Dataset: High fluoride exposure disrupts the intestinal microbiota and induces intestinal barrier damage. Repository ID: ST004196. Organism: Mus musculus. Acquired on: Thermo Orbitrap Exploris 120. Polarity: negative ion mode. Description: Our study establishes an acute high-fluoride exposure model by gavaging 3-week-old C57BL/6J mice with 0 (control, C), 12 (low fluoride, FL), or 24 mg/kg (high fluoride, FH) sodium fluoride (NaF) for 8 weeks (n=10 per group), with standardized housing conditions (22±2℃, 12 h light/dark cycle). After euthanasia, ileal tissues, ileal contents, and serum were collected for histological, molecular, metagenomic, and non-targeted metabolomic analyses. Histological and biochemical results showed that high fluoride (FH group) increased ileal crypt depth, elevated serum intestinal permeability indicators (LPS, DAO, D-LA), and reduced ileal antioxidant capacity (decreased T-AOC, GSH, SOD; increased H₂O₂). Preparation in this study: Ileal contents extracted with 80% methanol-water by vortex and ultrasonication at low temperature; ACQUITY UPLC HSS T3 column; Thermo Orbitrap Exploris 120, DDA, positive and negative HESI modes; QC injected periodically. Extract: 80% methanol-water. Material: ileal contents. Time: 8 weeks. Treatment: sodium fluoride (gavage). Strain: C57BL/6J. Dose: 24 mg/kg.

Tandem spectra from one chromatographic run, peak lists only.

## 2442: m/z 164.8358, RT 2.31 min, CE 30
{"mz": [44.998, 114.902, 147.045, 164.836], "intensity": [2, 2, 14, 100]}

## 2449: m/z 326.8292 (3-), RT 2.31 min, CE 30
{"mz": [136.910, 143.522, 146.938, 180.900, 180.918, 197.479, 253.083, 347.468], "intensity": [100, 7, 11, 61, 13, 7, 38, 9]}

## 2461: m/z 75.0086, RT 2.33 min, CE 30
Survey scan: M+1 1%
{"mz": [72.993, 75.009], "intensity": [2, 100]}

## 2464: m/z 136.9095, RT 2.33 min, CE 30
{"mz": [58.059, 90.904, 92.920, 93.034], "intensity": [3, 5, 100, 28]}

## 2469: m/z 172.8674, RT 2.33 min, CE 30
{"mz": [111.082, 128.072, 128.878, 130.087], "intensity": [7, 5, 100, 4]}

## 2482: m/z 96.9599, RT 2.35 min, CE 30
{"mz": [78.959, 96.960], "intensity": [7, 100]}

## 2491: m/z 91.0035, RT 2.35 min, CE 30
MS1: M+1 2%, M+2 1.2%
{"mz": [44.998], "intensity": [100]}

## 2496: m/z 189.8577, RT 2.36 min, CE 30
{"mz": [61.988, 102.949, 143.865, 146.938, 161.875, 189.858], "intensity": [10, 15, 100, 5, 24, 16]}

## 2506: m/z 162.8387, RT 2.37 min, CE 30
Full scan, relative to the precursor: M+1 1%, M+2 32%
{"mz": [44.998, 59.014, 73.029, 91.055, 119.050, 162.839], "intensity": [1, 1, 1, 1, 1, 100]}

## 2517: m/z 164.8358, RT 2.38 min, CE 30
{"mz": [101.941, 109.040, 147.045, 164.836], "intensity": [2, 2, 11, 100]}

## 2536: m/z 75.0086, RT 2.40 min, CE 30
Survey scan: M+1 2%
{"mz": [72.993, 75.009], "intensity": [1, 100]}

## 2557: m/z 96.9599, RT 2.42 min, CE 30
{"mz": [55.922, 78.959, 96.960], "intensity": [1, 8, 100]}
